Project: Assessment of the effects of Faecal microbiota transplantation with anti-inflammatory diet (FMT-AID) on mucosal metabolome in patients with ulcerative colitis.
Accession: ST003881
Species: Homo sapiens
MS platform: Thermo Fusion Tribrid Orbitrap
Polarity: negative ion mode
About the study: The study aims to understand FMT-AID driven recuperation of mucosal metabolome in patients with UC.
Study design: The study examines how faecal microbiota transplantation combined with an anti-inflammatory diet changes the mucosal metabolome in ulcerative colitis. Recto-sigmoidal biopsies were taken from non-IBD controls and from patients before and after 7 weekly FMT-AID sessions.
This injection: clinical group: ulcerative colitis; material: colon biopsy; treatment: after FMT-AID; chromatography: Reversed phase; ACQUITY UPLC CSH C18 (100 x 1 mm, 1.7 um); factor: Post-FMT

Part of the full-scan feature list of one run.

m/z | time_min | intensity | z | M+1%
236.0039 | 2.26 | 2.8e4 | - | -
247.0396 | 2.26 | 1.9e4 | - | -
270.9852 | 2.26 | 1.6e4 | - | -
151.0461 | 2.26 | 1.6e4 | - | -
150.0182 | 2.26 | 1.6e4 | - | -
302.0507 | 2.26 | 1.5e4 | - | -
348.9716 | 2.26 | 1.4e4 | - | -
289.0192 | 2.26 | 1.3e4 | - | -
290.9442 | 2.26 | 1.2e4 | - | -
196.9853 | 2.26 | 1.2e4 | - | -
267.0373 | 2.26 | 1.1e4 | - | -
163.9413 | 2.26 | 8.6e3 | - | -
143.9349 | 2.26 | 8.1e3 | - | -
160.0662 | 2.26 | 7.9e3 | - | -
312.9691 | 2.26 | 7.5e3 | - | -
234.9531 | 2.26 | 7.0e3 | - | -
188.8876 | 2.26 | 6.2e3 | - | -
395.0958 | 2.29 | 6.2e4 | 1 | 16
108.0202 | 2.29 | 2.6e4 | - | -
204.0337 | 2.29 | 1.4e4 | - | -
248.9937 | 2.29 | 1.1e4 | - | -
114.9897 | 2.29 | 8.1e3 | - | -
145.0313 | 2.29 | 6.5e3 | - | -
118.9984 | 2.32 | 1.4e4 | - | -
231.1351 | 2.32 | 1.4e4 | - | -
142.9248 | 2.32 | 8.4e3 | - | -
176.9521 | 2.32 | 7.5e3 | - | -
159.0298 | 2.32 | 5.7e3 | - | -
90.9939 | 2.35 | 3.4e4 | - | -
249.0576 | 2.35 | 2.4e4 | - | -
324.9886 | 2.35 | 1.5e4 | - | -
213.0130 | 2.35 | 9.8e3 | - | -
207.0682 | 2.35 | 9.6e3 | - | -
140.0117 | 2.35 | 6.7e3 | - | -
239.9129 | 2.35 | 6.2e3 | - | -
462.0403 | 2.35 | 5.9e3 | - | -
372.1050 | 2.38 | 8.9e4 | 1 | 14
173.5387 | 2.38 | 3.9e4 | - | -
360.1527 | 2.38 | 1.5e4 | - | -
325.9809 | 2.38 | 8.6e3 | - | -
79.9572 | 2.38 | 7.9e3 | - | -
270.0362 | 2.38 | 7.0e3 | - | -
208.9340 | 2.38 | 6.5e3 | - | -
383.1227 | 2.41 | 4.9e4 | 1 | 24
166.0145 | 2.41 | 3.2e4 | - | -
231.0987 | 2.41 | 2.6e4 | - | -
175.0247 | 2.41 | 2.0e4 | - | -
478.0661 | 2.41 | 8.7e3 | - | -
326.9812 | 2.41 | 7.3e3 | - | -
98.9489 | 2.41 | 7.2e3 | - | -
325.9972 | 2.41 | 7.0e3 | - | -
451.1100 | 2.41 | 6.1e3 | - | -
316.0415 | 2.44 | 5.5e4 | 1 | 11
310.0247 | 2.44 | 4.5e4 | - | -
456.0839 | 2.44 | 2.5e4 | - | -
378.0121 | 2.44 | 2.1e4 | - | -
412.0611 | 2.44 | 1.7e4 | - | -
300.0256 | 2.44 | 1.7e4 | - | -
213.1245 | 2.44 | 1.3e4 | - | -
384.0291 | 2.44 | 1.3e4 | - | -
89.0335 | 2.44 | 1.2e4 | - | -
154.9961 | 2.44 | 1.2e4 | - | -
424.1364 | 2.44 | 1.1e4 | - | -
410.0784 | 2.44 | 1.0e4 | - | -
88.9879 | 2.47 | 7.5e4 | - | -
360.0991 | 2.47 | 2.7e4 | - | -
148.0073 | 2.47 | 1.9e4 | - | -
260.0454 | 2.47 | 1.7e4 | - | -
363.1074 | 2.47 | 1.4e4 | - | -
327.9970 | 2.47 | 9.1e3 | - | -
413.0866 | 2.47 | 8.8e3 | - | -
300.0161 | 2.47 | 8.2e3 | - | -
216.9095 | 2.47 | 7.5e3 | - | -
306.0476 | 2.47 | 7.4e3 | - | -
88.0402 | 2.50 | 7.2e4 | - | -
198.0384 | 2.50 | 5.1e4 | - | -
406.1046 | 2.50 | 4.9e4 | 1 | 18
359.0734 | 2.50 | 4.2e4 | 1 | 16
243.0693 | 2.50 | 1.4e4 | - | -
349.0891 | 2.50 | 1.2e4 | - | -
392.0771 | 2.50 | 1.1e4 | - | -
183.0662 | 2.50 | 5.8e3 | - | -
123.0279 | 2.50 | 5.3e3 | - | -
301.0209 | 2.50 | 4.8e3 | - | -
319.0784 | 2.53 | 6.3e4 | 1 | 12
331.0785 | 2.53 | 4.7e4 | - | -
309.1094 | 2.53 | 3.4e4 | 1 | 19
90.9935 | 2.53 | 2.9e4 | - | -
289.0773 | 2.53 | 2.4e4 | - | -
289.0581 | 2.53 | 1.7e4 | - | -
243.0546 | 2.53 | 1.6e4 | - | -
307.0553 | 2.53 | 1.2e4 | - | -
455.9724 | 2.53 | 1.2e4 | - | -
289.0123 | 2.53 | 1.1e4 | - | -
243.0193 | 2.53 | 1.0e4 | - | -
342.9874 | 2.53 | 9.6e3 | - | -
215.0286 | 2.53 | 8.9e3 | - | -
333.0578 | 2.53 | 8.8e3 | - | -
281.0434 | 2.53 | 7.7e3 | - | -
158.0142 | 2.53 | 7.4e3 | - | -
